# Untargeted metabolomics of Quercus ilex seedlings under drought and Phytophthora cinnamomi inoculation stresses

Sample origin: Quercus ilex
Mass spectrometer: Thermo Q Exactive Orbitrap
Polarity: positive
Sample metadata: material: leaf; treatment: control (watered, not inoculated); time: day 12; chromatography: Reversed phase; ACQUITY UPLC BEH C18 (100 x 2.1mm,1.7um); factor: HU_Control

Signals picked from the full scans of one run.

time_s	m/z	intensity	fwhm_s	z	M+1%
378	75.5002	8.1e6	2	-	-
378	75.4990	7.1e6	3	-	-
378	368.2185	4.6e6	3	2	49
378	185.1169	4.1e6	3	-	-
378	458.7692	3.4e6	2	2	40
378	724.5683	2.9e6	3	1	52
378	340.7391	2.6e6	3	-	-
378	340.7819	2.3e6	2	-	-
378	369.2159	1.7e6	3	-	-
378	696.5370	7.0e6	4	1	43
378	77.9413	5.7e6	3	-	-
378	382.7277	3.6e6	3	2	43
378	698.4841	3.1e6	3	2	90
378	85.0635	2.7e6	3	-	-
378	114.0912	2.5e6	3	-	-
378	75.6117	2.5e6	2	-	-
378	331.2547	1.8e6	2	-	-
378	717.4658	2.4e6	3	1	33
378	211.1298	2.3e6	3	-	-
378	75.6104	2.3e6	3	-	-
378	91.0539	2.3e6	2	-	-
378	393.1951	1.5e6	3	-	-
378	366.7141	5.1e6	3	2	72
378	401.1586	4.6e6	3	1	31
378	419.1695	2.8e6	3	1	30
378	81.0696	2.2e6	5	-	-
378	79.0539	1.4e6	5	-	-
379	289.1640	8.4e6	3	1	17
379	105.0696	6.7e6	4	1	9
379	109.0646	5.1e6	5	-	-
379	360.2351	3.8e6	3	-	-
379	704.5012	3.7e6	5	-	-
379	271.1534	1.8e6	3	1	21
379	209.0934	1.8e6	3	-	-
379	394.1796	1.6e6	3	-	-
379	311.1478	1.2e7	5	1	17
379	269.2258	5.2e6	2	1	15
379	305.2471	3.4e6	3	1	29
379	253.1429	2.9e6	3	-	-
379	91.0539	2.8e6	2	-	-
379	227.0571	2.3e6	3	-	-
379	525.2319	1.8e6	3	1	43
379	441.1508	1.5e6	3	-	-
379	229.1946	1.5e6	2	-	-
379	239.1637	1.4e6	3	-	-
379	170.1535	1.0e7	3	1	13
379	95.0853	6.3e6	3	1	9
379	216.1954	4.1e6	5	1	17
379	239.1123	2.5e6	3	-	-
379	265.1066	2.2e6	4	1	16
379	152.1430	1.9e6	5	-	-
379	252.0439	1.6e6	3	-	-
380	477.2109	3.8e6	4	1	29
380	207.0648	3.2e6	4	1	12
380	97.0646	2.4e6	3	-	-
380	491.1174	3.9e6	3	1	26
380	560.2691	2.6e6	4	1	35
380	315.1586	1.6e6	3	-	-
380	325.2268	8.0e6	3	1	24
380	513.0994	1.8e6	3	1	20
380	291.0982	1.7e6	3	2	29
381	521.1985	2.7e6	3	1	24
381	459.2192	1.7e6	4	-	-
381	669.2716	2.6e6	3	1	31
381	247.1299	5.1e6	3	1	18
381	447.1827	3.2e6	4	1	19
381	371.1480	3.1e6	8	1	24
381	129.0543	2.4e6	14	-	-
381	172.9779	1.7e6	1	-	-
382	269.0691	5.2e6	3	-	-
382	225.1480	5.1e6	3	1	17
382	123.0801	2.9e6	6	-	-
382	731.5027	2.8e6	3	1	44
382	339.2510	2.0e6	3	2	36
382	413.2138	1.8e6	3	1	17
382	111.0802	1.6e6	8	-	-
382	184.1328	1.5e6	3	-	-
382	242.1745	1.4e6	3	-	-
382	202.1434	4.9e6	3	1	10
382	389.1586	4.0e6	4	1	26
382	241.1429	1.5e6	3	-	-
382	399.2709	9.2e6	3	1	23
382	471.2191	5.7e6	3	1	24
382	323.2574	5.3e6	3	1	21
382	515.2453	3.9e6	3	1	30
382	463.1564	2.4e6	3	1	23
382	595.2349	2.1e6	3	1	33
383	509.1620	2.5e6	3	1	26
383	385.1824	2.0e6	3	1	19
383	609.2294	2.0e6	3	1	38
383	183.1376	1.7e6	3	-	-
383	377.2890	1.6e6	4	1	22
383	211.1688	7.3e6	3	1	14
383	251.1612	6.7e6	3	1	13
383	169.1219	4.6e6	3	1	10
383	209.1150	2.0e6	4	-	-
383	349.1486	1.6e6	3	-	-
383	489.2296	8.0e6	3	1	23
383	511.1412	3.3e6	3	1	26
383	145.0856	2.6e6	3	-	-
383	467.2478	2.5e6	3	1	21
383	191.0910	1.4e6	3	-	-
384	154.1304	6.8e6	3	-	-
384	533.2346	6.0e6	3	1	28
384	335.1330	2.7e6	3	1	17
384	211.1299	2.6e6	3	1	13
384	341.1377	2.1e6	3	1	20
384	506.1863	1.4e6	3	-	-
384	209.0805	5.1e6	4	1	11
384	523.1777	2.2e6	3	1	28
384	639.2399	3.9e6	3	1	34
384	597.2125	2.1e6	3	1	31
384	533.1993	1.5e6	3	1	25
384	123.0438	1.5e6	3	-	-
384	85.0646	1.5e6	3	-	-
385	563.2452	3.5e6	3	1	29
385	509.2582	2.2e6	3	1	26
385	225.1117	1.4e6	3	-	-
385	531.2402	7.6e6	3	1	26
385	351.2248	4.0e6	3	1	18
385	329.2428	2.9e6	3	1	17
385	415.1721	2.9e6	3	1	22
385	185.1171	1.4e6	3	-	-
386	507.1827	1.2e7	3	1	24
386	502.2272	1.9e6	3	1	22
387	411.1981	5.2e6	3	1	23
387	513.0994	2.1e6	3	1	28
387	133.1009	1.8e6	4	-	-
387	491.1878	8.2e6	3	1	26
387	361.1639	7.3e6	3	1	21
387	227.1637	7.1e6	3	1	14
387	518.8899	6.6e6	3	2	57
387	187.1325	3.0e6	4	1	13
387	359.1482	1.2e7	3	1	22
387	609.2295	1.2e7	3	1	34
387	389.1587	7.2e6	3	1	27
387	529.8808	7.0e6	3	2	63
387	491.1174	4.2e6	3	1	27
387	244.1903	3.8e6	3	1	14
387	272.2215	3.2e6	3	1	17
387	486.2324	2.3e6	3	1	25
387	240.1565	1.9e6	3	-	-
388	537.1932	1.1e7	3	1	24
388	371.1669	7.9e6	4	1	19
388	433.2058	2.2e6	3	1	27
388	366.2115	2.1e6	3	1	18
388	451.1953	1.6e6	4	1	20
388	455.1878	9.8e6	3	1	21
388	131.0489	2.4e6	8	-	-
388	325.1275	2.3e6	3	1	17
388	377.1587	2.1e6	3	1	23
388	545.2195	2.1e6	3	1	27
388	503.2455	2.0e6	4	1	27
388	399.1407	2.0e6	3	1	27
388	349.1850	1.7e6	3	1	20
388	529.2035	1.1e7	3	1	28
388	109.1010	9.4e6	4	1	8
388	453.3426	6.0e6	3	2	54
388	327.1584	5.8e6	3	1	21
388	345.1690	4.7e6	3	1	24
388	137.0958	4.3e6	3	1	9
388	524.2482	3.4e6	3	1	28
388	193.0857	3.1e6	4	1	11
388	464.3336	3.1e6	3	2	58
388	331.1744	2.8e6	4	1	19
388	137.0594	2.4e6	5	-	-
388	521.1984	2.0e6	4	1	25
388	499.2142	1.4e6	4	1	27
389	155.1063	8.0e6	3	1	12
389	183.1012	8.0e6	3	1	12
389	197.1170	2.7e6	3	1	14
389	215.1275	2.3e6	3	-	-
389	218.1383	2.1e6	3	-	-
389	575.2091	1.5e6	3	1	34
389	194.1230	3.1e6	3	-	-
389	567.2402	4.4e6	3	1	32
389	287.1248	2.3e6	3	1	18
389	247.1324	1.9e6	3	-	-
389	385.1825	1.7e6	4	-	-
390	399.2710	5.9e6	5	1	21
390	267.1198	4.8e6	3	1	15
390	227.1274	2.9e6	3	1	13
390	137.1322	9.6e6	4	1	11
390	541.2246	1.6e6	5	-	-
390	191.1427	9.5e6	3	1	15
390	134.9962	5.8e6	12	-	-
391	195.1353	8.9e6	3	1	11
391	487.2142	6.0e6	4	1	24
391	98.9840	1.2e7	18	-	-
391	133.0343	8.7e6	17	-	-
391	125.9860	3.5e6	16	-	-
391	155.1427	2.5e6	5	-	-
391	129.0543	2.4e6	9	-	-
391	203.1792	1.9e6	3	-	-
391	423.2344	1.7e6	3	1	25
391	597.2297	1.6e6	3	1	33
391	571.2352	1.8e6	3	1	35
391	519.2194	2.0e6	3	1	28
392	613.2459	1.8e6	3	1	30
392	377.2891	1.6e6	6	1	21
392	207.1377	5.5e6	3	1	14
392	509.1985	2.0e6	3	1	23
393	335.1331	5.7e6	3	1	14
393	441.2089	3.5e6	7	-	-
393	229.1195	2.9e6	3	1	14
393	459.2193	2.5e6	2	1	24
393	441.1725	2.3e6	3	1	23
393	511.1570	2.0e6	2	1	23
393	469.2036	1.4e6	4	1	24
393	455.1895	8.0e6	3	1	24
393	467.2481	4.9e6	3	1	22
393	145.0856	4.6e6	3	1	8
393	401.2867	4.5e6	7	1	24
393	349.1487	3.9e6	3	1	18
393	256.0775	3.3e6	2	2	26
393	191.0910	2.1e6	3	-	-
393	609.2295	1.9e6	2	1	35
393	473.2009	1.8e6	3	1	25
393	253.1009	1.6e6	3	2	21
393	554.4267	1.6e6	2	1	29
393	355.1720	3.8e6	3	1	15
393	576.4085	3.7e6	2	1	31
393	349.1849	2.1e6	3	1	16
393	313.1640	1.7e6	3	1	17
393	277.7171	1.6e6	2	-	-
394	151.1115	8.7e6	3	1	10
394	271.0848	3.8e6	3	1	15
394	183.1377	2.5e6	3	-	-
394	201.1482	1.3e7	3	1	13
394	191.1427	7.1e6	4	1	16
394	109.0646	3.1e6	3	-	-
394	187.1325	3.0e6	3	-	-
394	125.0959	2.8e6	3	-	-
394	379.3048	2.6e6	5	-	-
394	133.1009	2.4e6	3	-	-
394	361.2941	1.5e6	3	-	-
395	165.1271	3.9e6	3	1	18
395	423.2557	6.0e6	3	1	34
395	809.6211	5.2e6	3	1	55
395	830.5501	1.6e6	3	1	53
395	90.6191	1.6e6	4	-	-
395	423.7591	5.3e6	3	2	38
395	439.2691	4.7e6	3	2	69
395	88.0635	3.6e6	3	-	-
395	88.0651	3.3e6	3	-	-
395	99.1990	3.2e6	3	-	-
395	387.7963	1.7e6	2	-	-
395	90.6173	1.6e6	4	-	-
395	419.2277	1.6e6	2	-	-
396	811.5682	2.7e6	2	2	98
396	419.3290	2.6e6	3	2	55
396	837.6525	2.4e6	4	1	52
396	427.7565	2.0e6	3	2	43
396	88.1749	1.5e6	3	-	-
396	401.2162	1.5e6	3	-	-
396	98.9839	7.7e6	1	-	-
396	424.7608	5.5e6	3	2	42
396	817.5850	4.0e6	4	1	17
396	90.5059	3.8e6	4	-	-
396	445.2054	2.2e6	3	-	-
396	383.9564	1.5e6	2	3	56
397	523.2741	7.4e6	3	1	28
397	575.4318	2.6e6	3	2	71
397	193.1196	7.4e6	3	-	-
397	545.2560	6.5e6	3	1	27
398	452.1906	3.9e6	3	1	21
398	247.1301	2.3e6	3	1	20
398	469.3377	1.4e6	3	1	30
398	509.8848	2.7e6	3	2	65
398	389.1589	3.9e6	3	1	23
398	361.1640	3.7e6	3	1	24
398	225.1481	2.7e6	3	1	14
398	395.7930	2.6e6	3	2	47
398	491.3196	2.0e6	2	1	28
398	161.0594	1.7e6	3	-	-
399	193.0857	8.4e6	4	1	11
399	359.1482	6.5e6	3	1	22
399	179.1427	5.2e6	6	-	-
399	501.2298	2.9e6	3	-	-
399	556.2742	1.9e6	3	1	30
399	844.5867	1.7e6	3	1	50
399	520.8756	1.6e6	3	2	61
399	561.2296	1.2e7	3	1	28
399	249.1457	8.2e6	4	1	15
399	487.2141	6.6e6	3	1	21
399	609.2297	5.4e6	3	1	32
399	455.1879	2.8e6	6	1	28
399	195.1350	1.7e6	3	-	-
399	137.1322	3.5e6	3	1	11
399	167.0699	2.9e6	4	-	-
399	129.0543	2.2e6	5	-	-
399	211.0964	2.0e6	4	-	-
399	535.2506	1.4e6	3	1	26
400	611.2454	5.0e6	3	1	35
400	399.2709	6.0e6	3	1	22
400	295.1875	1.4e6	3	-	-
400	196.0025	7.5e6	158	-	-
400	441.2086	6.2e6	6	1	22
400	211.1688	4.3e6	3	1	13
400	251.1612	4.2e6	3	1	12
400	250.0775	3.2e6	3	2	26
401	379.3047	3.4e6	4	1	24
401	835.3132	2.4e6	3	1	52
401	607.2138	2.7e6	3	1	38
401	265.1404	1.6e6	3	-	-
401	478.2274	7.5e6	3	1	24
402	397.1826	9.4e6	3	1	25
402	117.0907	1.9e6	30	-	-
402	392.2270	1.8e6	3	-	-
402	309.0785	1.7e6	3	-	-
402	254.2109	8.7e6	4	1	20
402	228.1267	7.6e6	2	2	34
402	147.1165	5.7e6	3	1	12
402	105.0696	5.2e6	3	1	10
402	122.0723	4.8e6	3	1	11
402	391.1355	4.3e6	3	1	20
402	340.0962	4.2e6	3	1	19
402	325.1317	3.7e6	3	1	19
402	332.1996	3.4e6	2	2	39
402	308.0700	3.1e6	3	-	-
402	277.1279	2.7e6	3	1	21
402	107.0489	2.2e6	3	-	-
402	399.2371	1.7e6	3	-	-
402	237.1845	1.6e6	3	-	-
402	91.0538	1.6e6	3	-	-
402	326.1169	1.5e6	3	-	-
402	421.2188	1.5e6	3	-	-
402	317.0722	1.4e6	3	-	-
402	123.0801	3.5e6	3	-	-
402	247.1089	3.5e6	3	1	15
402	117.0696	3.0e6	3	-	-
402	115.0539	2.0e6	3	-	-
402	309.1542	1.8e6	3	-	-
402	299.1224	1.7e6	3	-	-
403	577.2244	3.2e6	3	-	-
403	523.1778	2.1e6	4	1	36
403	311.0781	2.1e6	3	-	-
403	247.1300	6.3e6	3	1	15
403	237.1479	3.3e6	3	1	16
403	501.2298	2.5e6	3	1	29
403	200.1640	1.5e6	3	-	-
403	519.1826	4.8e6	3	1	27
403	473.2348	4.8e6	3	1	25
403	423.2345	2.1e6	3	1	25
403	165.1270	1.9e6	4	-	-
403	203.1791	1.9e6	4	1	17
403	519.1468	1.9e6	3	1	35
403	514.2273	1.5e6	3	1	23
403	537.1931	1.4e6	3	-	-
404	465.2110	2.2e6	3	1	24
404	505.2034	5.9e6	3	1	24
404	355.1720	5.3e6	3	1	18
404	553.1880	3.2e6	3	1	28
404	547.3442	1.7e6	4	1	38
404	483.2207	1.7e6	3	1	28
404	573.2510	2.0e6	4	1	25
404	391.1720	1.6e6	3	-	-
405	249.1456	1.1e7	3	1	14
405	236.1671	2.5e6	31	-	-
405	311.1161	2.0e6	3	-	-
405	227.1637	1.1e7	3	1	14
405	151.1114	6.3e6	3	1	10
405	487.2140	4.3e6	5	1	21
405	153.0907	2.7e6	3	-	-
405	129.0543	2.2e6	7	-	-
405	229.1195	1.0e7	3	1	14
405	464.3086	1.9e6	3	1	25
405	125.0959	1.8e6	3	-	-
406	835.3133	3.3e6	3	1	45
406	415.1939	2.9e6	3	1	21
406	547.2146	2.3e6	3	1	26
406	195.1351	3.2e6	5	1	10
406	452.1904	1.4e6	3	-	-
407	437.2374	4.2e6	3	1	22
407	529.2611	1.9e6	3	1	26
407	109.1010	1.3e7	3	1	9
407	401.2866	1.1e7	5	1	23
407	119.0853	1.1e7	3	1	10
407	253.1769	1.1e7	3	1	13
407	213.1844	7.9e6	3	1	14
407	256.2266	6.6e6	3	1	16
407	443.3125	3.9e6	2	1	30
407	421.3305	3.8e6	2	1	26
407	295.1212	2.8e6	3	1	20
407	454.2638	1.8e6	3	1	24
407	238.0956	1.4e6	3	-	-
407	545.2559	4.2e6	4	1	29
407	158.1536	3.5e6	3	-	-
407	561.2295	2.9e6	4	1	33
407	151.1478	1.7e6	3	-	-
408	485.1987	3.5e6	3	1	25
408	689.4922	1.6e6	2	1	40
408	334.2588	2.6e6	2	2	41
409	463.2163	2.0e6	3	1	27
409	479.7985	1.7e6	3	2	95
409	503.1876	3.3e6	3	1	26
409	481.3022	1.9e6	3	2	52
409	103.0704	1.4e6	3	-	-
410	325.1275	4.9e6	3	1	18
410	476.3276	3.9e6	4	-	-
